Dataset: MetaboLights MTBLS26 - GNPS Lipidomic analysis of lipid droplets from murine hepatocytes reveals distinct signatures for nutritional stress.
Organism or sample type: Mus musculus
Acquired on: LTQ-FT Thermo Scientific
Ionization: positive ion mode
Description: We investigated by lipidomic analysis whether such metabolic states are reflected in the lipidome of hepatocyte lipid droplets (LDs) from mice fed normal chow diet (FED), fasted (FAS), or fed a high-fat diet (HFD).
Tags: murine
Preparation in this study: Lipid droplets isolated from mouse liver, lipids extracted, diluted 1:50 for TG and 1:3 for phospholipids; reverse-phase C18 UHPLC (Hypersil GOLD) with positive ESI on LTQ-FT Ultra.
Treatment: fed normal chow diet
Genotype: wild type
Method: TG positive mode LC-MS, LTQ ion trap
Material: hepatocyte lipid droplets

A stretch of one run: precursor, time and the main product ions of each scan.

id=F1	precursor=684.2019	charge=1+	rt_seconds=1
      M/Z       int
===================
 666.3063         1
 637.6592         1
 615.6971         2
 595.7455         1
 444.8267         2
 428.9133       100
 355.0959        26
 340.9542        33
 324.9518         1
 281.1749         4
 267.1869         3
 221.0998         2
 207.1455         1

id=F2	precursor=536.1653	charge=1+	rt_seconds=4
      M/Z       int
===================
 518.7974       100
 518.1138         5
 502.8099        37
 467.8223         2
 297.1298         1
 280.9958        49
 221.2199         2

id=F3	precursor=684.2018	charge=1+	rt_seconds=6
      M/Z       int
===================
 666.9438         2
 615.5382         3
 502.7724         1
 444.8449         3
 428.8941       100
 355.1027        16
 340.9738        32
 285.0942         2
 281.0404         3
 267.0742         5

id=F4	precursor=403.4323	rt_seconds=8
      M/Z       int
===================
 385.0134        23
 361.8728        10
 357.8419        30
 357.2203        25
 342.9143        17
 340.9091         5
 335.7838        12
 334.9457       100
 317.9607        13
 289.0419        12
 266.9550        23
 258.1170        15
 252.8182         4
 250.9937        32
 241.0000         5
 237.0909         4
 226.9091         5

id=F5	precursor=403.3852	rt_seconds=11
      M/Z       int
===================
 384.9744        73
 361.8897        33
 360.6608        25
 360.0000         4
 356.9678       100
 342.9080        25
 334.8306        26
 328.8573        24
 297.1818         5
 257.8632        10
 242.9577        13
 238.8173        14

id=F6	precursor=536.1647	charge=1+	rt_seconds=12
      M/Z       int
===================
 518.7622       100
 502.8066        42
 428.8382         1
 298.8005         4
 280.9981        49
 220.9761         2

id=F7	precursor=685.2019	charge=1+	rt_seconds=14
      M/Z       int
===================
 667.9222         6
 666.6838         5
 631.7899         8
 613.7419         6
 430.0166       100
 429.0218        61
 371.6857         1
 356.0881        14
 355.0491        20
 342.0760        30
 341.0049        31
 324.9491         2
 296.1909         3
 221.1525         5
 206.9593         5

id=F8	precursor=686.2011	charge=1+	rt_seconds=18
      M/Z       int
===================
 668.7126         2
 667.6773         3
 560.6364         1
 430.8918       100
 429.9663        27
 428.9293        57
 357.1489        27
 355.9006         9
 355.0119        11
 343.1243        31
 342.0159        16
 341.1380        23
 296.2727         1
 283.0000         1
 281.1317        10
 221.2258         7
 207.1299         2

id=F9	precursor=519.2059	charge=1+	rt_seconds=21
      M/Z       int
===================
 510.5886         1
 502.9358        26
 502.2846         4
 501.5938         2
 458.9474         1
 357.3560         2
 299.0361         1
 289.0454       100
 281.0594        46

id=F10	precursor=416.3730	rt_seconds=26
      M/Z       int
===================
 399.2079        16
 398.4493         3
 397.9154         9
 379.9059         6
 374.9908         6
 370.9595       100
 363.1754         2
 358.1837         5
 356.7735         7
 356.0909         1
 349.9980         4
 347.9445         7
 337.8669         2
 328.0759        18
 326.9660        13
 256.0074         4
 252.9091         1
 213.7820         2

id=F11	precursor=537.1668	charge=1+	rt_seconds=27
      M/Z       int
===================
 520.3036         5
 519.7563       100
 518.7210         1
 503.9173        33
 490.8371         1
 299.8905         4
 298.1682         2
 281.9960        27
 281.0951        32
 222.1205         2
 221.0292         1

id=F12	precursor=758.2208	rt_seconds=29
      M/Z       int
===================
 740.5455         2
 597.5911         3
 586.9459         4
 503.0104        54
 433.2362         5
 428.9284        45
 355.1078        12
 341.0318        25
 325.0931         7
 281.0885       100
 264.8606         4
 249.2330         4

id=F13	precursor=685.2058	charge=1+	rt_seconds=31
      M/Z       int
===================
 667.9904         3
 577.5959         2
 503.1309         1
 429.9157       100
 429.0019        47
 359.2181         2
 356.0367        21
 355.0982        11
 342.0952        22
 341.0623        28
 282.1196         4
 280.9623         1
 267.8510         4
 267.0256         5
 221.0931         6

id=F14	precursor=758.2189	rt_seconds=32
      M/Z       int
===================
 740.9091         1
 577.0393         3
 520.0000         2
 502.9358        43
 429.0909        20
 414.9756         6
 355.0907         7
 341.0884        31
 326.9091         1
 324.9545         4
 281.0277       100
 264.9348         8
 221.1150         3

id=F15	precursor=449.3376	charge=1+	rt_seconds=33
      M/Z       int
===================
 439.8546         4
 432.8657        43
 431.1752        35
 429.7273         1
 418.0909         2
 403.7690         5
 403.1339         5
 389.9619         6
 321.0000         2
 285.1818         2
 272.9091         2
 236.1373       100
 234.9091         2

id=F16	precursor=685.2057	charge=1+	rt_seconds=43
      M/Z       int
===================
 668.0458         3
 667.0778         2
 631.4141         1
 563.9568         2
 562.3242         1
 485.0349         1
 472.5067         2
 446.0466         2
 444.9166         3
 429.9180       100
 428.9413        70
 371.8580         1
 355.8922        19
 355.0572        13
 342.9512         1
 342.0650        25
 341.1633        24
 282.1030         3
 267.1375         7
 221.1414         1
 207.1815         3

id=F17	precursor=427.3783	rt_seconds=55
      M/Z       int
===================
 409.3822        20
 408.6776         2
 395.1649         3
 391.4045         2
 315.0490         5
 297.0970         3
 287.0863        60
 273.0448         2
 268.9148       100
 268.2522        17
 256.1310         2
 251.1786         4
 185.1292         4
 147.0701         5
 141.0332         5
 129.0086        57
 111.1358        22

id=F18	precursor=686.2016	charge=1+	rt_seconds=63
      M/Z       int
===================
 668.2728         1
 601.3212         2
 517.2687         3
 446.7172         6
 431.0126       100
 429.9488        35
 429.0587        39
 357.1925        15
 356.6863         2
 356.1532         5
 354.9765        19
 343.1440        17
 341.8602        17
 340.9774        19
 267.9840         3
 221.2347         2

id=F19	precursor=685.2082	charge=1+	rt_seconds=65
      M/Z       int
===================
 667.6719         5
 623.0137         4
 577.3970         2
 516.2546         3
 429.9172       100
 428.9818        75
 420.4173         2
 359.9099         3
 355.9943        15
 355.1195        12
 342.0631        37
 341.0790        31
 325.9548         1
 324.9531         1
 295.1430         1
 282.0423         2
 280.9941         4
 267.8732         3
 267.0578         6
 251.9460         2
 221.0945         8

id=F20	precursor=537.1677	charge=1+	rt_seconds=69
      M/Z       int
===================
 519.8061       100
 518.9459         3
 503.8244        40
 502.9207         2
 298.9769         2
 282.0888        26
 280.9977        25
 222.0281         1
 221.0713         2

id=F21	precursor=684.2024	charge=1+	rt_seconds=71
      M/Z       int
===================
 666.5604         2
 428.8894       100
 370.9676         2
 358.7246         2
 355.0936        21
 341.0652        29
 281.1195         2
 266.9543         3

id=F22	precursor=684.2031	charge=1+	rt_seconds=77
      M/Z       int
===================
 666.7625         2
 444.8584         2
 428.9691       100
 358.6713         2
 355.0185        17
 341.0424        33
 324.8398         2
 281.0675         5
 267.0466         3
 221.1295         3

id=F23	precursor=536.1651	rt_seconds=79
      M/Z       int
===================
 518.7240       100
 502.8754        34
 322.7817         2
 281.0146        49
 221.0972         4

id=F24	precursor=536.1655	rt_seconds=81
      M/Z       int
===================
 518.7507       100
 502.8366        36
 341.1716         1
 322.8860         3
 298.6923         4
 296.9567         1
 281.0005        55
 221.1217         2

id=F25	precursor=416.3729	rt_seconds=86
      M/Z       int
===================
 400.9498         5
 399.9091         2
 399.2037        17
 397.7273         2
 389.0000         2
 388.1818         2
 381.4013         4
 380.0375        14
 378.0146        13
 375.3073         5
 371.3176        71
 370.7775       100
 370.0381         5
 361.0506         4
 356.9388        18
 348.7325        10
 329.0373         6
 327.9802        50
 327.0446        22
 314.3640         9
 298.8293         7
 297.1818         2
 295.2727         2
 290.9148         8
 290.1818         2
 289.1340         6
 231.2727         2
 214.1900         9
 211.0909         2
 202.9894        26
 127.0909         2
 110.0573         5

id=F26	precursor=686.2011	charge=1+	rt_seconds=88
      M/Z       int
===================
 649.2871         5
 532.6770         2
 504.8139         3
 446.8266         3
 430.9954       100
 429.8928        34
 428.9019        39
 356.9352        13
 355.9597         8
 355.1149        13
 342.9605        22
 342.0584        11
 341.0007        27
 267.8598         2
 267.1706         3
 221.1795         5
 207.0909         1

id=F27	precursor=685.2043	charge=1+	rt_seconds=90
      M/Z       int
===================
 667.8428         2
 637.9610         3
 503.5021         2
 494.6921         2
 446.2429         6
 445.1419         1
 429.9672       100
 428.9499        63
 359.8304         3
 355.8522        19
 355.0675        11
 341.9969        32
 341.0554        21
 326.0436         1
 280.9910         3
 267.9103         5
 266.8563         2
 222.2189         5
 207.2016         5

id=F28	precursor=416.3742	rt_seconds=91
      M/Z       int
===================
 399.3135         3
 398.6949        11
 378.0030        13
 374.7733         3
 371.0739       100
 370.0509        21
 358.9752         3
 357.1417         3
 356.1854         4
 345.8575         4
 345.3291         6
 329.0148        12
 328.0018        37
 326.9740        22
 314.0000         1
 300.0000         1
 297.0570         3
 295.0386         2
 290.7680         3
 202.9733        15

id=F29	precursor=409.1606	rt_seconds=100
      M/Z       int
===================
 391.9493        17
 391.2927        38
 374.2800        37
 372.2727         5
 350.6590        47
 349.0928        33
 292.7291        24
 289.1988       100
 283.0000         7
 274.9463        20
 259.0909         7
 222.8182         5
 217.1372        17
 205.1333        17
 171.1872        23

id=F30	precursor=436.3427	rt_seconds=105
      M/Z       int
===================
 391.0256       100
 310.8629         1
 278.9582         1
 222.8627        12

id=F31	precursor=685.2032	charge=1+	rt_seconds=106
      M/Z       int
===================
 667.8338         4
 616.6843         2
 594.7782         2
 503.9318         3
 471.7667         3
 429.8774       100
 428.9264        56
 356.0898        35
 355.0785        18
 342.0541        45
 340.9439        53
 296.2270         3
 295.2210         2
 282.2265         1
 281.0451         2
 266.8569         2
 251.0456         2
 221.1946        12

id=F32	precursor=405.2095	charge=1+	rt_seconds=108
      M/Z       int
===================
 388.2170       100
 386.9850        24
 369.0000         3
 367.3636         3
 363.8175        14
 346.9486         6
 345.8524        19
 345.0519        10
 337.1342         8
 288.9954        17
 278.9549        20
 275.0529         7
 269.0403         8
 220.8609        11
 206.9509         7
 160.0909         3
 149.0000         3
 127.1341         6

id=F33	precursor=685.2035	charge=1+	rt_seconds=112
      M/Z       int
===================
 616.5537         6
 530.9577         1
 446.0342         5
 429.9633       100
 428.9838        63
 356.0576        26
 355.0366        14
 342.0535        27
 341.0716        18
 325.0826         5
 267.0830         4

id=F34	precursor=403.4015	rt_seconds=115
      M/Z       int
===================
 386.0569        65
 384.9998        18
 358.1818         8
 357.0103        32
 345.1323        13
 343.9091         6
 342.9536        15
 334.8850       100
 328.1818         8
 287.0000         5
 276.7864        35
 274.2307        14
 267.0482        26
 236.2727         9
 235.2727         7
 216.9091         7

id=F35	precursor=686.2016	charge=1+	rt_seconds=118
      M/Z       int
===================
 668.4070         2
 640.5825         2
 610.9091         1
 505.0483         2
 472.8612         2
 446.1269         2
 444.8616         2
 430.9730       100
 429.9779        43
 429.0735        23
 420.9483         2
 358.6941         6
 357.0435        14
 356.1652        11
 355.2762         6
 343.1429        19
 342.0262         5
 341.0582        28
 325.0750         4
 268.9124         3
 267.0876         4
 206.9653         2

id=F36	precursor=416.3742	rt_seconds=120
      M/Z       int
===================
 399.8182         1
 399.1276        14
 398.1060         7
 379.8665         3
 377.9611         4
 371.0551        94
 370.4117        11
 357.1757         5
 355.8747         3
 348.7197         4
 348.1818         1
 344.0000         1
 329.0468        12
 328.0100        28
 326.9200        21
 300.8247         5
 296.2393        12
 295.2268        10
 289.8995         5
 280.1755        12
 276.9507         2
 266.1387         4
 259.0453         2
 229.0425         3
 218.2692         5
 202.9218         5
 165.0000         1
 152.0423         3
 145.0556         3
 134.0714         8
 129.1350         2
 127.9619         3
 127.1394         9
 119.1308       100

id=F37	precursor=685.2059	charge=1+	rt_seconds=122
      M/Z       int
===================
 578.0909         1
 563.3636         1
 444.8609         3
 429.9466       100
 428.9370        63
 358.0372         2
 356.0474        33
 355.0942        15
 342.0118        22
 341.0341        22
 296.1433         2
 286.0336         2
 284.8678         2
 281.1323         3
 268.1773         3
 267.2627         4
 221.0501         6
 207.0507         2

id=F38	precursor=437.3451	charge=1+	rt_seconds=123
      M/Z       int
===================
 419.3027        15
 400.9663         1
 398.8636         1
 393.7718         2
 391.9190       100
 390.9851        13
 379.0443         2
 368.9580         3
 309.9644         1
 303.0143        12
 300.9696         9

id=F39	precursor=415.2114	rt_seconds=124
      M/Z       int
===================
 397.1178         4
 346.9092         2
 340.9641         1
 326.9547        14
 294.9972        15
 288.9589         2
 279.1943         3
 276.9585         7
 247.1997         2
 151.1547         3
 133.1650         8
 127.1529         6
 119.1259       100
 105.1203         2

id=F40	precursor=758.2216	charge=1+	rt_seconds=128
      M/Z       int
===================
 722.7756         3
 621.4546         1
 503.0320        24
 429.1207        19
 355.1395        15
 341.1578         9
 324.8706         4
 298.8625         4
 281.0774       100
 264.9963         6
